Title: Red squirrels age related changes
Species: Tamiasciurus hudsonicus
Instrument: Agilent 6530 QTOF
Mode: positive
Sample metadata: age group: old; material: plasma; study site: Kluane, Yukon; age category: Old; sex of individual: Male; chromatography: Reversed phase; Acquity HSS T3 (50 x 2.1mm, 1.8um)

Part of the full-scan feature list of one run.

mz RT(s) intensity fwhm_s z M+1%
926.776 1423 3.1e3 16 - -
97.969 1423 2.8e3 41 - -
953.743 1424 1.1e4 17 1 62
740.565 1424 8.2e3 4 1 51
718.580 1424 3.6e3 3 - -
437.358 1424 2.9e3 3 - -
891.708 1424 2.9e3 21 - -
173.962 1424 9.8e3 62 - -
101.965 1424 8.6e3 41 - -
855.736 1424 3.5e3 43 - -
581.452 1425 4.5e3 5 1 42
919.727 1425 3.2e3 29 - -
92.967 1425 2.8e3 32 - -
720.527 1425 8.3e3 2 - -
728.533 1425 4.9e3 4 1 63
378.245 1425 3.4e3 4 - -
742.515 1425 3.0e3 3 - -
379.244 1426 1.0e4 4 2 62
750.543 1426 6.8e3 5 1 52
785.521 1426 3.3e3 4 - -
791.531 1426 3.0e3 5 1 52
820.552 1426 2.9e3 4 - -
971.742 1426 4.8e3 3 1 68
636.453 1426 3.9e3 4 1 47
305.019 1426 2.9e3 14 - -
492.408 1427 6.2e3 4 1 39
475.381 1427 5.2e3 2 1 34
520.440 1427 4.3e3 4 1 43
822.565 1427 4.2e3 13 1 65
169.984 1427 7.7e3 56 - -
800.554 1427 5.8e3 3 1 80
884.620 1427 5.4e3 2 - -
796.545 1428 1.9e4 3 1 51
380.270 1428 1.2e4 3 2 41
625.414 1428 1.0e4 4 1 38
138.972 1428 5.1e3 42 - -
406.760 1428 4.7e3 4 2 63
122.977 1428 3.2e3 57 - -
409.771 1428 2.9e3 4 - -
174.958 1429 9.5e3 30 - -
776.552 1429 7.0e3 4 - -
469.337 1429 6.4e3 7 1 33
731.571 1429 3.9e3 4 - -
929.725 1429 3.5e3 4 - -
926.757 1429 3.1e3 5 - -
955.759 1429 1.8e4 21 1 60
127.957 1429 1.2e4 59 - -
599.441 1429 5.5e3 4 1 50
738.548 1429 5.2e3 5 1 54
927.735 1429 4.2e3 5 - -
929.733 1429 3.5e3 5 - -
898.766 1429 3.3e3 22 - -
704.539 1429 3.1e3 5 - -
143.030 1430 4.0e3 98 - -
893.715 1430 3.8e3 31 - -
699.552 1430 3.4e3 3 1 53
924.764 1430 3.4e3 18 - -
848.658 1430 2.9e3 4 - -
849.696 1430 1.9e4 22 1 61
677.558 1430 5.1e3 4 1 48
847.676 1430 4.8e3 22 1 70
853.720 1430 4.5e3 8 1 59
923.745 1430 4.5e3 20 - -
925.766 1430 3.4e3 21 - -
894.734 1430 3.3e3 21 1 67
699.563 1430 2.8e3 5 - -
669.560 1431 8.1e3 5 1 52
674.593 1431 3.5e3 6 - -
741.553 1432 1.1e4 4 1 56
778.541 1432 8.4e3 6 - -
779.537 1432 8.3e3 4 1 52
784.505 1432 7.8e3 3 1 62
769.508 1432 6.0e3 3 1 51
559.398 1432 5.9e3 3 2 77
393.757 1432 5.7e3 4 2 52
373.245 1432 5.1e3 3 2 44
773.520 1432 4.1e3 3 - -
708.532 1432 3.9e3 2 2 82
763.547 1432 3.2e3 3 - -
776.528 1432 1.2e4 5 1 48
453.336 1432 7.3e3 5 1 35
481.369 1432 6.7e3 3 - -
379.262 1432 3.3e3 2 2 42
762.566 1433 4.7e3 5 - -
429.374 1434 1.6e4 3 1 32
727.574 1434 1.1e4 4 1 50
800.580 1434 9.1e3 2 1 50
189.638 1434 7.1e3 3 2 28
828.563 1434 5.0e3 5 1 68
676.531 1434 3.8e3 3 - -
425.341 1434 3.0e3 3 - -
649.330 1434 1.2e4 5 1 37
585.360 1434 1.2e4 4 1 43
322.679 1434 9.8e3 4 2 41
631.356 1434 8.7e3 3 1 43
442.323 1434 7.1e3 3 2 57
74.097 1434 6.6e3 4 - -
637.375 1434 5.9e3 2 - -
627.346 1434 5.0e3 3 1 45
323.677 1434 4.9e3 4 - -
911.152 1434 3.8e3 3 - -
705.581 1434 3.2e3 5 - -
786.590 1434 3.1e3 9 1 63
647.331 1434 2.9e3 5 - -
343.194 1434 2.9e3 2 - -
848.560 1435 1.6e4 3 2 85
566.876 1435 1.2e4 4 - -
578.452 1435 1.2e4 4 1 36
575.363 1435 1.1e4 4 2 56
313.690 1435 7.3e3 5 - -
434.144 1435 5.7e3 5 1 35
688.334 1435 4.8e3 4 1 59
847.564 1435 4.3e3 2 2 95
861.572 1435 3.2e3 2 2 72
642.325 1435 3.0e3 5 1 57
815.577 1436 1.7e4 3 2 100
826.551 1436 7.6e3 9 1 49
567.865 1436 4.9e3 3 1 55
834.562 1436 4.6e3 3 2 54
557.390 1436 4.6e3 4 - -
562.449 1436 4.1e3 5 1 52
537.416 1436 3.3e3 5 - -
314.191 1436 2.8e3 4 - -
558.378 1437 1.5e4 4 2 66
672.335 1437 6.2e3 4 1 54
915.140 1437 3.8e3 3 2 132
590.476 1437 3.5e3 7 1 44
637.364 1437 2.9e3 5 - -
386.122 1437 2.8e3 5 - -
314.682 1437 8.1e3 4 2 37
550.881 1437 6.3e3 3 2 61
626.329 1437 5.3e3 5 - -
983.730 1437 5.3e3 4 1 68
560.368 1437 4.0e3 3 2 54
305.696 1437 3.9e3 5 - -
940.147 1437 3.9e3 4 2 113
633.334 1438 1.1e4 5 1 38
615.360 1438 8.6e3 4 1 36
315.680 1438 4.0e3 4 2 30
384.744 1438 3.9e3 4 2 60
627.337 1438 3.8e3 5 - -
621.371 1438 3.0e3 4 - -
752.522 1438 1.6e4 5 1 45
674.951 1438 4.6e3 4 1 44
715.575 1439 9.0e3 6 1 48
750.562 1439 4.1e3 8 - -
726.545 1439 6.6e3 4 - -
764.528 1439 4.8e3 3 - -
722.554 1439 4.2e3 4 - -
738.525 1439 4.0e3 7 - -
682.948 1439 3.6e3 4 2 84
769.560 1439 3.4e3 6 - -
800.552 1439 2.9e3 4 - -
737.561 1439 2.8e3 5 - -
418.742 1440 5.3e3 5 2 55
615.265 1440 4.5e3 3 1 43
738.517 1440 4.4e3 5 1 54
870.524 1440 4.0e3 7 1 63
864.512 1440 3.5e3 5 1 52
419.742 1440 3.4e3 4 2 40
799.535 1440 3.3e3 3 2 91
664.531 1440 3.2e3 4 1 43
790.541 1440 3.2e3 3 - -
860.501 1440 5.4e3 5 1 55
185.988 1440 4.1e3 8 - -
502.330 1440 2.9e3 3 - -
882.483 1440 2.9e3 6 - -
176.953 1441 4.3e3 7 - -
702.549 1441 7.5e3 4 - -
174.958 1441 7.1e3 7 - -
872.772 1441 5.0e3 5 1 74
923.758 1441 3.9e3 5 1 69
133.930 1441 3.8e3 7 - -
935.734 1442 1.7e4 5 - -
901.728 1442 1.5e4 4 1 58
899.717 1442 8.4e3 4 1 62
369.352 1442 8.4e3 5 1 36
849.695 1442 7.9e3 5 1 68
669.560 1442 7.2e3 4 1 50
917.722 1442 7.1e3 4 1 62
881.757 1442 7.0e3 3 1 52
937.742 1442 6.4e3 5 1 45
905.740 1442 5.4e3 4 1 58
933.721 1442 5.3e3 5 1 63
953.744 1442 4.9e3 4 1 67
893.718 1442 4.4e3 4 - -
907.722 1442 4.4e3 3 1 62
911.729 1442 3.8e3 4 1 63
921.747 1442 3.4e3 5 1 85
894.735 1442 3.2e3 4 1 70
897.751 1442 3.1e3 5 1 70
718.543 1442 3.4e3 6 - -
854.571 1443 1.3e4 3 1 66
876.551 1443 1.0e4 3 1 60
691.574 1443 4.9e3 4 1 48
713.561 1443 3.4e3 4 - -
836.504 1443 3.0e3 3 - -
589.249 1443 5.6e3 4 1 44
846.523 1443 3.0e3 3 - -
787.530 1444 6.8e3 7 - -
